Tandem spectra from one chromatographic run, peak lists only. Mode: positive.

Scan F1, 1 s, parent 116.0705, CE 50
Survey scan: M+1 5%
{mass=70.0650;height=999 mass=116.0705;height=224}

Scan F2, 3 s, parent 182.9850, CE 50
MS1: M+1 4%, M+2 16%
{mass=52.1090;height=535 mass=57.7813;height=533 mass=70.0654;height=692 mass=72.0808;height=999}

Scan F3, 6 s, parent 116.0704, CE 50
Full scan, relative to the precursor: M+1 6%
{mass=70.0651;height=999 mass=116.0705;height=222}

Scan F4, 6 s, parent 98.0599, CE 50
{mass=70.0650;height=999 mass=98.0601;height=334}

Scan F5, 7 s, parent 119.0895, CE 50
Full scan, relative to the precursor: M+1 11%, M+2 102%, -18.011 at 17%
{mass=41.7668;height=902 mass=73.0835;height=999}

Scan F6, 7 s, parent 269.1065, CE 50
{mass=52.1280;height=304 mass=55.5389;height=331 mass=65.9147;height=290 mass=86.6895;height=339 mass=110.0714;height=813 mass=113.4479;height=305 mass=140.5430;height=327 mass=198.6568;height=355 mass=228.4196;height=999}

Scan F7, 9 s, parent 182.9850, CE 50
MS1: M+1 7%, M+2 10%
{mass=70.0652;height=999 mass=72.0809;height=753 mass=84.0442;height=749}

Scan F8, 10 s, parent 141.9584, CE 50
{mass=70.0651;height=999 mass=81.8883;height=122 mass=96.0810;height=489 mass=114.0916;height=210}

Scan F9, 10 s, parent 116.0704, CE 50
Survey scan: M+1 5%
{mass=70.0650;height=999 mass=116.0705;height=217}

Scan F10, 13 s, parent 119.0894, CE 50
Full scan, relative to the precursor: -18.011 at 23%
{mass=55.2238;height=706 mass=67.1510;height=690 mass=92.3988;height=712 mass=103.0541;height=999 mass=109.4561;height=735}

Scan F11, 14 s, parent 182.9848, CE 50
{mass=42.6477;height=492 mass=62.3599;height=532 mass=70.0651;height=999 mass=70.7966;height=510 mass=72.0806;height=689 mass=84.0441;height=772 mass=96.1934;height=565 mass=123.1866;height=496}

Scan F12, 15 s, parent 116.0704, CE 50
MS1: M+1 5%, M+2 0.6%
{mass=70.0650;height=999 mass=116.0704;height=208}

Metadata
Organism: Escherichia coli
Acquired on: Thermo Orbitrap Exploris 240
Sample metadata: material: culture supernatant; strain: clinical isolate; time: 0 h; dose: 4x MIC
Dataset: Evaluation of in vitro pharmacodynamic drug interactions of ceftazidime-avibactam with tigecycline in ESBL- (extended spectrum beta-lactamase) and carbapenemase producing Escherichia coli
